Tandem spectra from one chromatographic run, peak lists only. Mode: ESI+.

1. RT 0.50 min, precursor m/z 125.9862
msms:
  56.966: 5
  57.035: 5
  81.071: 22
  84.960: 100
  102.971: 23
  109.066: 10
  109.102: 5
  124.041: 10
  124.078: 14
  124.087: 96

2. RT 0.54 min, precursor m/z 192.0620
msms:
  59.050: 10
  86.994: 9
  100.025: 15
  105.004: 7
  110.009: 13
  128.019: 100
  129.022: 16
  130.019: 12
  146.030: 21
  151.036: 5

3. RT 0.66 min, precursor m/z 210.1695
msms:
  84.960: 100
  85.964: 5
  88.953: 9
  102.971: 17
  120.982: 5
  125.986: 12
  143.997: 25

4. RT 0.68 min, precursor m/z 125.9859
msms:
  79.056: 15
  81.071: 59
  84.960: 100
  99.082: 13
  102.972: 23
  106.067: 15
  109.066: 14
  124.041: 15
  124.078: 32
  124.089: 92

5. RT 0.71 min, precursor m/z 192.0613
msms:
  59.050: 15
  82.015: 5
  86.994: 8
  100.025: 15
  105.005: 6
  110.009: 13
  128.019: 100
  129.022: 15
  130.018: 12
  146.030: 20

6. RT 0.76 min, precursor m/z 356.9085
msms:
  90.977: 100
  92.116: 6
  220.935: 47
  288.927: 29

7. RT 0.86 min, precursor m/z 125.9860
msms:
  79.056: 20
  81.071: 100
  84.960: 78
  85.030: 21
  99.082: 25
  106.067: 34
  109.067: 26
  124.041: 22
  124.077: 73
  124.089: 99

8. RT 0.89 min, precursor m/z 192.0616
msms:
  59.050: 31
  82.014: 5
  86.994: 7
  100.025: 14
  105.004: 7
  110.010: 13
  128.019: 100
  129.022: 16
  130.019: 11
  146.030: 24

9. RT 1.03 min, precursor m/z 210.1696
msms:
  59.050: 5
  84.960: 100
  88.953: 11
  102.971: 16
  120.981: 6
  125.987: 12
  143.997: 23

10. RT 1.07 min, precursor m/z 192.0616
msms:
  59.050: 36
  82.014: 6
  86.993: 6
  100.025: 14
  105.004: 6
  110.009: 13
  128.019: 100
  129.022: 16
  130.017: 11
  146.030: 19

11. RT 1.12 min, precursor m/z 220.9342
msms:
  59.050: 7
  87.045: 100
  90.977: 47
  98.977: 4
  101.061: 8
  104.114: 4
  107.087: 5
  121.057: 4
  149.025: 9
  177.128: 5

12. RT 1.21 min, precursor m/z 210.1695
msms:
  59.050: 5
  84.960: 100
  88.953: 11
  102.972: 17
  120.981: 5
  125.988: 11
  143.997: 27

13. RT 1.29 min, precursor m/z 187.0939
msms:
  84.960: 78
  102.972: 12
  107.087: 13
  122.962: 21
  135.082: 9
  143.997: 16
  153.091: 27
  164.983: 100
  171.102: 16
  187.094: 22

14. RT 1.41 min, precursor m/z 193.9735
msms:
  59.050: 61
  89.061: 42
  100.025: 20
  105.004: 10
  110.009: 15
  128.019: 100
  129.022: 29
  130.019: 38
  133.086: 12
  146.030: 23

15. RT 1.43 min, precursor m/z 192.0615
msms:
  59.050: 34
  82.015: 5
  86.994: 6
  100.025: 15
  105.004: 8
  110.009: 14
  128.020: 100
  129.022: 16
  130.017: 10
  146.030: 24

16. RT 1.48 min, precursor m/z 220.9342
msms:
  59.051: 17
  84.960: 4
  87.045: 100
  90.977: 32
  115.077: 5
  149.025: 4
  157.976: 6

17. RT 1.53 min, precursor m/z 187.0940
msms:
  84.960: 87
  102.971: 16
  107.086: 13
  122.962: 19
  143.997: 19
  153.091: 27
  159.070: 11
  164.983: 100
  171.101: 10
  187.095: 17

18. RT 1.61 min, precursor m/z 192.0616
msms:
  59.050: 34
  82.015: 6
  86.994: 8
  100.025: 14
  105.004: 7
  110.010: 12
  128.019: 100
  129.022: 16
  130.017: 12
  146.030: 20

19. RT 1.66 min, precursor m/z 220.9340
msms:
  59.050: 15
  87.045: 100
  90.978: 41
  92.115: 5
  101.061: 15
  111.969: 6
  116.988: 4
  149.023: 12
  180.105: 4

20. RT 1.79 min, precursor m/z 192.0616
msms:
  59.050: 35
  82.014: 5
  86.994: 7
  100.025: 14
  105.004: 7
  110.010: 14
  128.019: 100
  129.020: 15
  130.017: 11
  146.030: 22

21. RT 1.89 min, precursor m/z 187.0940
msms:
  84.960: 99
  102.971: 18
  107.087: 16
  122.962: 22
  135.081: 12
  143.997: 18
  153.091: 34
  164.983: 100
  171.102: 15
  187.094: 23

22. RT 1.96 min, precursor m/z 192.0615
msms:
  59.050: 37
  82.015: 5
  86.993: 7
  100.025: 14
  105.004: 7
  110.009: 13
  128.019: 100
  129.021: 15
  130.019: 12
  146.030: 21

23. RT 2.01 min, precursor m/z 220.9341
msms:
  59.050: 6
  87.045: 100
  90.977: 30
  92.119: 4
  101.062: 5
  111.970: 6
  121.102: 4
  149.025: 8
  157.976: 4

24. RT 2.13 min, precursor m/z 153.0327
msms:
  89.060: 100
  93.071: 21
  95.051: 30
  100.025: 27
  107.087: 15
  111.082: 16
  113.965: 15
  118.036: 15
  128.020: 38
  130.018: 22

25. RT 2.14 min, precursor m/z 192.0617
msms:
  59.050: 34
  82.015: 5
  86.994: 8
  100.025: 14
  105.004: 7
  110.011: 12
  128.020: 100
  129.022: 17
  130.019: 12
  146.030: 25

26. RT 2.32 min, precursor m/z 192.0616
msms:
  59.050: 32
  82.014: 6
  86.994: 6
  100.025: 12
  105.004: 7
  110.009: 12
  128.019: 100
  129.022: 15
  130.018: 11
  146.030: 21

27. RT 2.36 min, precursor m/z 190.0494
msms:
  59.050: 8
  86.994: 5
  100.025: 14
  105.005: 6
  110.009: 13
  128.019: 100
  146.030: 22
  149.023: 20
  164.986: 10
  166.981: 14

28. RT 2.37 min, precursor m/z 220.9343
msms:
  59.050: 14
  87.045: 100
  90.977: 32
  101.061: 6
  111.970: 6
  116.033: 4
  139.964: 5
  149.025: 9
  157.975: 5
  181.085: 5

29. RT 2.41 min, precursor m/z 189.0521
msms:
  59.051: 14
  107.087: 11
  121.968: 12
  122.962: 18
  124.961: 12
  149.024: 96
  153.091: 30
  164.983: 100
  166.982: 73
  187.097: 11

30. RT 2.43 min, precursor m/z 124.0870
msms:
  79.019: 11
  81.071: 12
  84.960: 14
  88.025: 8
  89.061: 9
  96.046: 9
  106.067: 31
  122.062: 8
  122.097: 76
  124.089: 100

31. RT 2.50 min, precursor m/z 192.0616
msms:
  59.050: 32
  86.993: 6
  100.025: 14
  105.005: 7
  110.010: 12
  128.019: 100
  129.022: 17
  130.017: 11
  146.030: 20
  151.035: 5

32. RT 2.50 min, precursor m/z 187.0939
msms:
  84.960: 69
  102.971: 14
  107.086: 13
  122.962: 17
  135.081: 12
  143.997: 9
  153.091: 30
  164.983: 100
  171.104: 14
  187.095: 23

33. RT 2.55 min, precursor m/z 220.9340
msms:
  59.051: 8
  87.045: 100
  90.977: 35
  101.061: 9
  111.970: 7
  157.976: 8
  160.153: 4
  163.114: 4
  181.087: 6
  187.098: 6

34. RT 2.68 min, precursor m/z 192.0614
msms:
  59.051: 33
  86.994: 6
  100.026: 15
  105.005: 6
  110.011: 13
  128.021: 100
  129.023: 17
  130.019: 11
  146.032: 22
  151.036: 6

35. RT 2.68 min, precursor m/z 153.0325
msms:
  89.060: 100
  93.071: 16
  95.051: 19
  100.025: 22
  107.087: 17
  109.103: 16
  111.082: 14
  128.021: 45
  129.022: 14
  130.019: 17

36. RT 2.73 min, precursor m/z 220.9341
msms:
  59.050: 9
  87.045: 100
  90.977: 32
  99.045: 4
  111.969: 11
  121.971: 4
  149.025: 5
  219.117: 4

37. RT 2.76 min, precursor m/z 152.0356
msms:
  86.994: 11
  89.060: 100
  93.071: 11
  95.051: 9
  100.026: 22
  105.004: 16
  118.035: 13
  128.019: 62
  146.030: 14
  150.130: 19

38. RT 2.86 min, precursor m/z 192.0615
msms:
  59.050: 32
  82.015: 5
  86.994: 8
  100.025: 14
  105.004: 7
  110.010: 12
  128.020: 100
  129.022: 16
  130.019: 12
  146.030: 19

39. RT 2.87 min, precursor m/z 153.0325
msms:
  89.060: 100
  93.071: 16
  95.051: 23
  100.026: 24
  109.103: 13
  111.082: 16
  113.965: 14
  128.020: 42
  129.022: 13
  130.019: 25

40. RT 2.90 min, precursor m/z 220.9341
msms:
  59.051: 18
  87.045: 100
  90.977: 41
  101.061: 8
  139.964: 6
  149.025: 7
  157.976: 5

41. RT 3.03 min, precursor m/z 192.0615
msms:
  59.050: 30
  82.015: 5
  86.994: 7
  100.025: 14
  105.004: 7
  110.010: 12
  128.019: 100
  129.022: 16
  130.018: 11
  146.030: 21

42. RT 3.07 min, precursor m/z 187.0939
msms:
  84.960: 65
  102.971: 11
  107.086: 12
  122.962: 23
  135.081: 9
  143.997: 10
  153.091: 25
  164.983: 100
  171.102: 13
  187.094: 21

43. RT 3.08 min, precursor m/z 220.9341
msms:
  59.050: 8
  87.045: 100
  90.977: 30
  101.061: 7
  111.970: 8
  149.025: 5
  157.975: 7
  187.100: 5

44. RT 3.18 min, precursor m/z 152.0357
msms:
  86.994: 11
  89.061: 100
  93.071: 14
  100.025: 22
  105.005: 12
  118.037: 10
  128.021: 48
  130.019: 11
  146.030: 12
  150.130: 19

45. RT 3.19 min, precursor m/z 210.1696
msms:
  59.050: 6
  84.960: 100
  88.953: 10
  102.971: 17
  120.983: 4
  125.987: 12
  143.997: 26

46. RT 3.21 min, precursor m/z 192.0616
msms:
  59.050: 29
  82.015: 7
  86.994: 7
  100.025: 16
  105.004: 6
  110.010: 13
  128.019: 100
  129.022: 17
  130.018: 11
  146.030: 22

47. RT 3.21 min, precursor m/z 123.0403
msms:
  67.056: 18
  79.019: 56
  81.071: 27
  83.062: 18
  88.024: 51
  89.061: 17
  95.087: 10
  96.046: 32
  106.066: 100
  107.072: 24

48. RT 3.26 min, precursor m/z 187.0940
msms:
  84.960: 60
  88.022: 10
  107.086: 14
  122.962: 19
  143.997: 10
  153.091: 25
  159.070: 11
  164.983: 100
  171.104: 14
  187.094: 23

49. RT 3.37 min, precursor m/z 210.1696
msms:
  59.050: 6
  84.960: 100
  85.964: 4
  88.953: 10
  102.971: 17
  120.983: 5
  125.986: 14
  143.997: 25

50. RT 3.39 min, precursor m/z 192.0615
msms:
  59.050: 30
  82.015: 6
  86.994: 7
  100.025: 14
  105.005: 6
  110.010: 13
  128.019: 100
  129.022: 16
  130.019: 13
  146.030: 21

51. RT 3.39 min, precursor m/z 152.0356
msms:
  86.994: 10
  89.060: 100
  100.025: 28
  105.004: 12
  118.035: 12
  128.019: 51
  129.021: 11
  130.017: 14
  146.032: 14
  150.130: 22

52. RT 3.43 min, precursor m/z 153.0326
msms:
  59.051: 17
  89.060: 100
  93.071: 28
  95.051: 27
  100.026: 24
  105.005: 15
  107.087: 21
  128.020: 50
  129.022: 17
  130.017: 28

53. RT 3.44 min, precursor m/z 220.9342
msms:
  59.050: 7
  87.045: 100
  90.978: 27
  111.970: 7
  149.025: 5
  157.976: 4
  163.149: 4
  177.050: 4
  181.085: 6
  213.900: 4

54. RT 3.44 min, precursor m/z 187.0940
msms:
  84.960: 58
  88.022: 10
  107.086: 12
  122.962: 17
  135.081: 10
  143.997: 11
  153.091: 27
  164.983: 100
  171.102: 12
  187.097: 24

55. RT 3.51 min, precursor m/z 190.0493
msms:
  59.050: 6
  100.025: 13
  105.004: 7
  110.009: 13
  128.019: 100
  146.030: 22
  149.023: 17
  151.036: 6
  164.983: 9
  166.981: 12

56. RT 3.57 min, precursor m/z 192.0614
msms:
  59.050: 31
  86.994: 8
  100.025: 15
  105.004: 6
  110.010: 13
  128.019: 100
  129.022: 17
  130.019: 13
  146.030: 22
  151.036: 6

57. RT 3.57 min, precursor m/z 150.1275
msms:
  82.015: 10
  86.993: 11
  89.060: 100
  100.025: 24
  105.004: 12
  110.009: 9
  118.035: 9
  128.019: 60
  146.030: 14
  150.128: 38

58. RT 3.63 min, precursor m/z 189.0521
msms:
  59.050: 13
  122.963: 23
  124.961: 12
  135.081: 6
  149.023: 89
  153.091: 28
  164.983: 100
  166.981: 64
  171.104: 12
  187.095: 6

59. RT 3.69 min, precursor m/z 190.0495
msms:
  59.050: 6
  86.994: 7
  100.025: 14
  105.004: 6
  110.009: 13
  128.019: 100
  146.030: 20
  149.024: 20
  164.983: 7
  166.982: 14

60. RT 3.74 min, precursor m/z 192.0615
msms:
  59.050: 30
  82.014: 6
  86.994: 6
  100.025: 16
  105.004: 6
  110.010: 12
  128.019: 100
  129.021: 17
  130.018: 11
  146.030: 22

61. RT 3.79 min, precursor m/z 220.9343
msms:
  59.050: 21
  87.046: 100
  87.113: 5
  90.977: 41
  101.061: 8
  111.970: 5
  149.026: 6
  157.975: 10
  163.113: 6
  174.989: 5

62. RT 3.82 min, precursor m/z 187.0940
msms:
  84.960: 54
  102.971: 10
  107.087: 13
  122.963: 24
  143.997: 11
  153.091: 25
  159.072: 9
  164.983: 100
  171.102: 12
  187.095: 23

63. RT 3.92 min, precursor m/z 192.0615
msms:
  59.050: 25
  82.014: 6
  86.993: 7
  100.025: 14
  105.004: 7
  110.009: 13
  128.019: 100
  129.021: 16
  130.017: 11
  146.030: 21

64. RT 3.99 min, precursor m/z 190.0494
msms:
  59.050: 6
  86.993: 6
  100.025: 13
  110.009: 13
  128.019: 100
  146.030: 22
  149.023: 17
  151.036: 6
  164.983: 7
  166.981: 13

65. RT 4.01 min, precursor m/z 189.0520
msms:
  59.051: 11
  109.103: 7
  111.082: 8
  122.962: 22
  124.961: 12
  149.023: 81
  153.091: 24
  164.983: 100
  166.982: 62
  171.104: 10

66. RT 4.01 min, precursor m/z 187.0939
msms:
  84.960: 50
  107.087: 11
  122.962: 24
  135.081: 9
  143.999: 9
  153.091: 23
  159.072: 8
  164.983: 100
  171.104: 13
  187.095: 25

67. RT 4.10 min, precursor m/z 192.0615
msms:
  59.050: 28
  86.994: 7
  100.025: 15
  105.004: 6
  110.009: 12
  128.019: 100
  129.021: 15
  130.018: 14
  146.030: 21
  151.036: 6

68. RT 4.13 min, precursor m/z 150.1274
msms:
  73.066: 6
  82.015: 8
  86.993: 10
  89.060: 100
  100.025: 25
  105.004: 15
  118.035: 8
  128.019: 60
  146.030: 13
  150.128: 35

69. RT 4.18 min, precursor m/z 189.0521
msms:
  59.050: 12
  109.103: 8
  122.962: 25
  124.961: 11
  135.082: 8
  149.023: 83
  153.091: 22
  164.983: 100
  166.981: 67
  187.094: 14

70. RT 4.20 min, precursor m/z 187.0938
msms:
  84.960: 51
  102.971: 10
  107.086: 13
  122.962: 20
  135.081: 9
  153.091: 31
  159.070: 11
  164.983: 100
  171.102: 16
  187.095: 20

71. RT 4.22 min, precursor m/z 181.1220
msms:
  56.966: 61
  97.992: 26
  98.985: 49
  113.964: 100
  116.004: 17
  123.081: 22
  127.016: 18
  131.974: 41
  141.959: 15
  159.969: 24

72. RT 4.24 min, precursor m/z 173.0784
msms:
  55.055: 3
  72.045: 18
  73.049: 1
  83.087: 6
  89.072: 24
  109.103: 2
  111.082: 1
  139.077: 1
  171.149: 30
  173.079: 100

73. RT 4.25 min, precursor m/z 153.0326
msms:
  59.051: 14
  89.061: 100
  93.071: 14
  95.051: 15
  100.026: 19
  114.093: 16
  128.021: 48
  129.022: 15
  130.018: 16
  146.032: 14

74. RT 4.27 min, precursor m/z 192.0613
msms:
  59.050: 25
  86.994: 8
  100.025: 14
  105.004: 6
  110.009: 13
  128.019: 100
  129.021: 15
  130.017: 10
  146.030: 20
  151.036: 6

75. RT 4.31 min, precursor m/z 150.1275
msms:
  82.015: 9
  86.994: 11
  89.060: 100
  100.025: 23
  105.004: 12
  128.020: 57
  129.022: 7
  134.062: 7
  146.030: 14
  150.128: 38

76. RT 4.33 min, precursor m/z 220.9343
msms:
  59.050: 10
  66.941: 5
  84.961: 5
  87.045: 100
  90.978: 36
  101.061: 11
  111.970: 21
  130.979: 8
  149.025: 7
  157.976: 8

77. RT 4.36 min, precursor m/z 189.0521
msms:
  59.051: 12
  88.954: 9
  93.072: 8
  122.964: 27
  124.962: 15
  149.026: 88
  153.094: 24
  164.986: 100
  166.984: 61
  187.098: 11

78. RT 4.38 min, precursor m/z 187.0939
msms:
  84.960: 48
  88.023: 9
  102.972: 8
  122.962: 19
  143.999: 9
  153.091: 22
  159.072: 8
  164.983: 100
  171.104: 9
  187.094: 18

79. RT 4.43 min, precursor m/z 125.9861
msms:
  58.066: 6
  81.071: 50
  84.960: 27
  85.030: 8
  85.066: 6
  106.067: 30
  107.071: 5
  109.103: 7
  124.078: 53
  124.089: 100

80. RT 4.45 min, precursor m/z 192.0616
msms:
  59.050: 25
  86.994: 7
  100.025: 15
  105.004: 7
  110.009: 13
  128.019: 100
  129.022: 17
  130.018: 12
  146.030: 22
  151.036: 7

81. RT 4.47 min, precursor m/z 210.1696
msms:
  59.050: 5
  84.960: 100
  85.964: 5
  88.953: 10
  102.971: 16
  120.981: 5
  125.987: 12
  143.997: 26

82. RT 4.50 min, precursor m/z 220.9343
msms:
  59.050: 7
  84.961: 8
  87.045: 100
  90.977: 32
  92.116: 7
  99.046: 6
  101.061: 8
  111.970: 10
  139.965: 6
  149.025: 6

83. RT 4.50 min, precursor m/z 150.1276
msms:
  82.015: 9
  86.993: 12
  89.060: 100
  100.025: 30
  105.005: 14
  110.009: 11
  128.019: 73
  129.021: 9
  146.032: 13
  150.128: 44

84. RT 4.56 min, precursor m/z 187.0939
msms:
  84.960: 49
  88.023: 8
  107.086: 14
  122.963: 22
  143.998: 9
  153.091: 23
  159.072: 10
  164.983: 100
  171.101: 13
  187.094: 19

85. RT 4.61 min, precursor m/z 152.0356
msms:
  86.994: 11
  89.060: 100
  100.026: 25
  118.035: 13
  128.019: 62
  129.022: 10
  130.018: 11
  135.082: 11
  146.030: 15
  150.130: 24

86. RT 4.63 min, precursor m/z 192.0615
msms:
  59.050: 24
  86.994: 7
  100.025: 14
  105.004: 7
  110.009: 12
  128.019: 100
  129.021: 16
  130.017: 11
  146.030: 23
  151.036: 6

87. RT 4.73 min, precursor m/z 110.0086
msms:
  55.056: 12
  67.056: 49
  69.046: 8
  79.876: 9
  81.071: 21
  93.071: 14
  108.081: 100

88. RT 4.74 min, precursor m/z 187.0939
msms:
  84.960: 40
  102.972: 9
  107.087: 10
  121.968: 8
  122.963: 17
  135.082: 8
  153.091: 22
  164.983: 100
  171.104: 8
  187.094: 22

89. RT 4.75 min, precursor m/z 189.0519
msms:
  59.050: 10
  122.962: 23
  124.960: 16
  135.083: 9
  149.023: 85
  153.091: 25
  164.983: 100
  166.982: 74
  171.104: 12
  187.097: 11

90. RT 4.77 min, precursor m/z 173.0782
msms:
  55.055: 1
  72.046: 20
  83.087: 7
  86.061: 1
  89.072: 21
  93.072: 1
  109.102: 2
  153.093: 1
  171.149: 30
  173.079: 100

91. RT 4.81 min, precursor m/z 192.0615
msms:
  59.050: 26
  86.994: 8
  100.025: 13
  105.004: 7
  110.010: 13
  128.019: 100
  129.022: 16
  130.019: 12
  146.030: 20
  151.036: 7

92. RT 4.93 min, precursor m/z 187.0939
msms:
  84.960: 50
  88.022: 10
  102.972: 8
  107.086: 9
  122.962: 23
  153.091: 20
  159.072: 8
  164.983: 100
  171.102: 10
  187.094: 21

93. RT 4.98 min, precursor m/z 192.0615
msms:
  59.050: 26
  86.994: 6
  100.025: 14
  105.004: 7
  110.010: 14
  128.019: 100
  129.020: 15
  130.019: 12
  146.030: 22
  151.036: 7

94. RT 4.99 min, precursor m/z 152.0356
msms:
  82.015: 9
  86.993: 12
  89.060: 100
  93.071: 9
  100.025: 24
  105.004: 14
  128.019: 64
  130.018: 9
  146.030: 13
  150.130: 25

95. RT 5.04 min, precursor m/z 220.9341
msms:
  59.050: 10
  84.961: 8
  87.045: 100
  90.978: 22
  92.115: 5
  101.061: 7
  111.970: 5
  115.077: 9
  139.965: 6
  181.085: 6

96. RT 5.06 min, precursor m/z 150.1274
msms:
  82.015: 9
  86.993: 12
  89.060: 100
  100.025: 25
  105.004: 13
  110.010: 8
  118.037: 10
  128.019: 62
  146.030: 12
  150.128: 49

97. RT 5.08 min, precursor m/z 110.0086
msms:
  55.055: 12
  67.056: 40
  69.046: 17
  70.066: 11
  81.071: 16
  91.056: 11
  93.071: 10
  99.861: 8
  108.082: 100

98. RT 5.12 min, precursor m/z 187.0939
msms:
  84.960: 44
  88.023: 11
  102.972: 9
  107.086: 10
  122.962: 20
  153.093: 18
  159.072: 9
  164.983: 100
  171.102: 10
  187.094: 27

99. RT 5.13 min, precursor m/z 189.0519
msms:
  59.050: 11
  122.962: 28
  124.961: 15
  135.082: 8
  149.023: 78
  153.091: 25
  164.983: 100
  166.982: 73
  171.103: 10
  187.097: 5

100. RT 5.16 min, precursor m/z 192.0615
msms:
  59.050: 24
  86.994: 7
  100.025: 15
  105.004: 7
  110.010: 11
  128.019: 100
  129.020: 16
  130.018: 11
  146.030: 21
  151.035: 6

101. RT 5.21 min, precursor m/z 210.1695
msms:
  84.960: 100
  88.953: 9
  102.971: 18
  120.981: 6
  125.986: 13
  143.997: 24

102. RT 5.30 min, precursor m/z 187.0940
msms:
  81.071: 9
  84.960: 42
  88.023: 9
  102.972: 9
  107.086: 13
  122.962: 19
  153.091: 22
  164.983: 100
  171.102: 10
  187.095: 27

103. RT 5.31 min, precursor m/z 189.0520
msms:
  59.050: 10
  122.963: 18
  124.961: 12
  135.082: 7
  149.023: 70
  153.091: 21
  164.983: 100
  166.981: 68
  171.104: 11
  187.097: 10

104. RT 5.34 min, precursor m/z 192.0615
msms:
  59.050: 23
  86.994: 7
  100.025: 15
  105.004: 6
  110.010: 13
  128.019: 100
  129.022: 17
  130.019: 12
  146.032: 21
  151.035: 7

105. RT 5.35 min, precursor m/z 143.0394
msms:
  59.061: 5
  62.930: 13
  79.019: 18
  88.024: 16
  103.956: 8
  120.024: 5
  121.966: 100

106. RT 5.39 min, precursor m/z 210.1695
msms:
  84.960: 100
  88.953: 10
  102.971: 19
  120.981: 4
  125.986: 13
  143.997: 24

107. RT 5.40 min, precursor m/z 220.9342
msms:
  59.050: 7
  87.045: 100
  90.978: 25
  111.970: 7
  157.975: 8

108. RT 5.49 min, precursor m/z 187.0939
msms:
  84.960: 43
  107.086: 10
  121.968: 8
  122.962: 21
  135.082: 8
  153.091: 20
  159.072: 6
  164.983: 100
  171.104: 9
  187.095: 19

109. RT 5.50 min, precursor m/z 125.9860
msms:
  58.066: 4
  81.071: 33
  84.961: 19
  99.082: 8
  106.067: 19
  109.066: 5
  124.041: 15
  124.078: 46
  124.089: 100

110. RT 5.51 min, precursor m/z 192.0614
msms:
  59.050: 23
  86.994: 7
  100.025: 15
  105.004: 7
  110.009: 13
  128.019: 100
  129.020: 16
  130.017: 13
  146.030: 21
  151.035: 7

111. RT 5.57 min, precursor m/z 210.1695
msms:
  59.050: 4
  84.960: 100
  88.953: 10
  102.971: 16
  120.981: 5
  125.986: 13
  143.997: 24

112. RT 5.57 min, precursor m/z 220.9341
msms:
  59.050: 10
  84.961: 12
  87.046: 100
  90.978: 24
  101.061: 8
  111.970: 21
  116.987: 5
  139.965: 7
  157.976: 9
  205.145: 6

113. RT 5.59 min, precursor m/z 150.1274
msms:
  82.015: 7
  86.993: 11
  89.060: 100
  100.025: 21
  105.004: 10
  110.010: 8
  118.037: 8
  128.019: 60
  146.032: 13
  150.128: 50

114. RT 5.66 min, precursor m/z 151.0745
msms:
  86.993: 19
  89.060: 100
  100.025: 36
  105.004: 20
  110.009: 15
  118.035: 14
  128.021: 87
  129.021: 15
  146.032: 21
  151.076: 70

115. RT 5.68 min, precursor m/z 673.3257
msms:
  151.075: 8
  165.055: 11
  191.107: 18
  276.196: 45
  277.199: 7
  304.191: 100
  305.194: 16
  386.139: 12
  673.327: 19

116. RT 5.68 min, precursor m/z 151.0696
msms:
  82.015: 15
  86.993: 15
  89.060: 68
  100.025: 37
  105.004: 22
  110.010: 12
  118.036: 14
  128.019: 100
  129.022: 14
  146.032: 20

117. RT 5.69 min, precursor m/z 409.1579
msms:
  165.057: 8
  191.107: 10
  276.196: 39
  277.199: 7
  304.143: 4
  304.191: 100
  305.194: 18
  386.139: 19
  388.137: 8

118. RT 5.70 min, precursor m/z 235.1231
msms:
  101.060: 5
  151.075: 100
  152.079: 11
  170.958: 5
  204.115: 5
  217.107: 6

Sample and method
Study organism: Law enforcement seizures, Powder
Material: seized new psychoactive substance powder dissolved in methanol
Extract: methanol
Title: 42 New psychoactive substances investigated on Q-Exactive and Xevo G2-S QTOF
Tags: new psychoactive substances, NPS, data dependent acquisition, data independent acquisition
